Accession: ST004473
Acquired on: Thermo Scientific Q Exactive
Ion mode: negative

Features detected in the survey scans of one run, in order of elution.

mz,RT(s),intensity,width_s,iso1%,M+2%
446.328,138,1.7e6,4,-,-
439.379,138,1.0e6,4,-,-
353.124,138,9.2e5,2,-,-
382.304,138,8.0e5,3,-,-
233.013,138,3.2e5,2,-,-
348.178,138,1.3e6,4,-,-
194.906,138,9.8e5,2,-,-
369.119,138,4.7e5,2,-,-
185.082,138,4.3e5,4,-,-
271.082,139,1.9e6,12,-,-
327.110,139,1.9e6,6,-,-
375.221,139,1.7e6,3,-,-
328.163,139,1.5e6,9,-,-
380.255,139,1.3e6,5,-,-
282.898,139,1.2e6,4,-,-
115.040,139,1.0e6,2,-,-
357.155,139,9.5e5,5,-,-
295.119,139,8.6e5,3,-,-
379.286,139,8.5e5,4,-,-
260.624,139,8.2e5,2,-,-
255.631,139,1.3e6,5,35,-
275.046,139,1.3e6,4,-,-
278.222,139,1.8e6,5,-,-
467.338,139,1.3e6,7,-,-
584.477,139,1.1e6,4,-,-
293.248,139,1.1e6,6,-,-
261.632,139,3.8e5,2,-,-
560.477,140,1.7e6,4,-,-
413.328,140,1.5e6,5,-,-
411.312,140,1.3e6,6,-,-
282.154,140,1.2e6,4,-,-
410.299,140,9.9e5,3,-,-
275.201,140,9.5e5,3,-,-
277.182,140,8.2e5,5,-,-
231.051,140,8.1e5,12,-,-
569.279,140,8.1e5,2,-,-
384.312,140,7.8e5,3,-,-
403.197,140,1.8e6,5,-,-
365.269,140,1.5e6,7,-,-
439.343,140,1.5e6,6,-,-
427.344,140,1.3e6,6,-,-
344.231,140,1.2e6,5,-,-
423.312,140,1.1e6,6,-,-
299.222,140,8.6e5,5,-,-
182.046,140,8.4e5,4,-,-
339.109,140,8.3e5,7,-,-
368.289,140,1.3e6,1,-,-
453.395,140,1.0e6,4,-,-
497.348,140,1.0e6,7,-,-
280.138,140,9.6e5,3,-,-
126.905,140,9.5e5,3,-,-
280.388,140,7.6e5,2,-,-
425.291,140,1.4e6,13,-,-
257.067,140,1.2e6,11,-,-
293.139,140,1.1e6,4,-,-
286.210,140,1.1e6,4,-,-
301.239,140,1.1e6,4,-,-
395.280,140,1.0e6,7,-,-
314.242,140,1.0e6,2,-,-
441.358,140,9.9e5,4,-,-
453.286,140,9.1e5,13,-,-
207.139,140,7.1e5,4,-,-
365.234,140,7.0e5,8,-,-
453.358,140,6.6e5,12,-,-
655.422,141,1.5e6,10,50,-
201.150,141,1.4e6,5,-,-
483.369,141,1.3e6,4,-,-
223.171,141,1.2e6,5,-,-
163.040,141,1.1e6,5,-,-
287.222,141,8.9e5,4,-,-
453.323,141,8.5e5,5,-,-
469.353,141,8.5e5,5,-,-
325.094,141,7.4e5,5,-,-
525.489,141,7.4e5,3,-,-
919.562,141,7.0e5,3,-,-
396.320,141,6.4e5,2,-,-
425.218,141,6.0e5,4,-,-
525.380,141,5.9e5,3,-,-
151.040,141,5.9e5,4,-,-
309.170,141,1.7e6,7,-,-
337.239,141,1.4e6,6,-,-
259.155,141,8.9e5,5,-,-
251.201,141,7.7e5,5,-,-
249.150,141,7.7e5,4,-,-
891.530,141,7.0e5,3,-,-
239.201,141,6.2e5,2,-,-
331.104,141,6.1e5,7,-,-
273.207,141,6.1e5,5,-,-
300.190,141,5.5e5,2,-,-
697.319,141,4.9e5,5,-,-
281.096,141,1.7e6,2,-,-
284.112,141,1.4e6,2,-,-
166.051,141,8.5e5,5,-,-
307.119,141,8.0e5,4,-,-
345.119,141,6.9e5,5,-,-
187.098,141,6.6e5,5,-,-
495.333,141,6.4e5,4,-,-
269.067,141,6.3e5,9,-,-
195.139,141,5.8e5,6,-,-
367.140,141,5.1e5,4,-,-
211.061,142,1.9e6,5,-,-
388.156,142,1.8e6,8,-,-
397.332,142,1.6e6,7,-,-
256.104,142,1.3e6,3,-,-
439.306,142,1.3e6,8,-,-
296.112,142,7.9e5,2,-,-
352.224,142,6.8e5,2,-,-
143.071,142,5.5e5,2,-,-
201.040,142,5.3e5,4,-,-
272.169,142,5.0e5,3,-,-
333.155,142,4.9e5,4,-,-
121.031,142,3.9e5,3,-,-
371.281,142,1.9e6,6,-,-
317.212,142,9.4e5,5,-,-
258.154,142,9.3e5,5,-,-
248.080,142,6.8e5,2,-,-
224.028,142,5.4e5,5,-,-
220.176,142,4.9e5,3,-,-
381.156,142,4.7e5,4,-,-
309.244,142,4.5e5,3,-,-
211.171,142,4.3e5,5,-,-
679.318,142,4.3e5,5,-,-
369.265,142,1.7e6,13,-,-
300.205,142,9.6e5,5,-,-
297.615,142,7.0e5,3,-,-
211.098,142,6.0e5,9,-,-
225.186,142,5.9e5,5,-,-
369.119,142,4.3e5,3,-,-
381.265,143,1.4e6,10,-,-
279.386,143,8.8e5,2,-,-
281.404,143,6.5e5,2,-,-
193.123,143,4.9e5,6,-,-
133.992,143,4.9e5,4,-,-
437.291,143,4.6e5,4,-,-
423.276,143,7.6e5,8,-,-
368.253,143,6.5e5,6,-,-
265.108,143,4.9e5,3,-,-
324.227,143,4.5e5,2,-,-
327.291,143,4.4e5,2,-,-
313.275,143,1.5e6,5,-,-
253.123,143,1.3e6,5,-,-
214.189,143,1.1e6,5,-,-
221.082,143,1.1e6,5,-,-
329.170,143,9.9e5,6,58,-
179.012,143,6.9e5,6,-,-
411.166,143,3.5e5,2,-,-
461.364,144,1.0e6,7,-,-
327.155,144,1.0e6,6,-,-
188.952,144,6.3e5,3,-,-
98.949,144,5.9e5,4,-,-
240.106,144,4.7e5,3,-,-
443.192,144,4.2e5,6,-,-
223.098,144,4.0e5,4,-,-
242.122,144,1.9e6,5,-,-
411.348,144,1.8e6,6,27,-
697.292,144,1.4e6,7,-,-
395.244,144,1.0e6,14,-,-
293.212,144,7.2e5,5,-,-
425.364,144,6.9e5,5,-,-
212.178,144,6.5e5,3,-,-
351.182,144,5.0e5,5,-,-
315.196,144,4.6e5,3,-,-
156.001,144,4.1e5,4,-,-
459.224,144,4.0e5,2,-,-
155.035,144,4.7e5,5,-,-
327.656,144,4.5e5,3,-,-
281.399,144,4.2e5,2,-,-
445.369,144,4.0e5,4,-,-
244.101,145,1.2e6,5,-,-
274.101,145,9.0e5,9,-,-
521.385,145,8.2e5,7,-,-
197.155,145,7.3e5,7,-,-
359.223,145,7.1e5,6,-,-
316.185,145,5.2e5,6,-,-
230.122,145,4.2e5,2,-,-
453.250,145,4.0e5,3,-,-
923.505,145,1.4e6,5,-,-
462.254,146,1.8e6,5,33,-
257.176,146,1.8e6,6,-,-
149.010,146,1.4e6,9,-,-
199.152,146,7.9e5,4,-,-
924.508,146,5.5e5,4,-,-
295.082,146,4.5e5,5,-,-
250.145,146,4.2e5,3,-,-
283.446,146,4.1e5,2,-,-
385.296,147,1.8e6,12,-,-
233.155,147,1.7e6,7,-,-
167.038,147,1.0e6,6,-,-
258.143,147,7.9e5,5,-,-
267.197,147,7.6e5,7,-,-
192.144,147,7.0e5,5,-,-
166.044,147,6.0e5,6,-,-
165.056,147,5.3e5,9,-,-
295.192,147,1.6e6,11,-,-
219.176,147,1.5e6,7,-,-
399.312,147,1.4e6,7,-,-
166.040,147,1.4e6,7,-,-
335.152,147,8.7e5,7,-,-
276.117,147,4.8e5,2,-,-
129.092,147,4.6e5,6,-,-
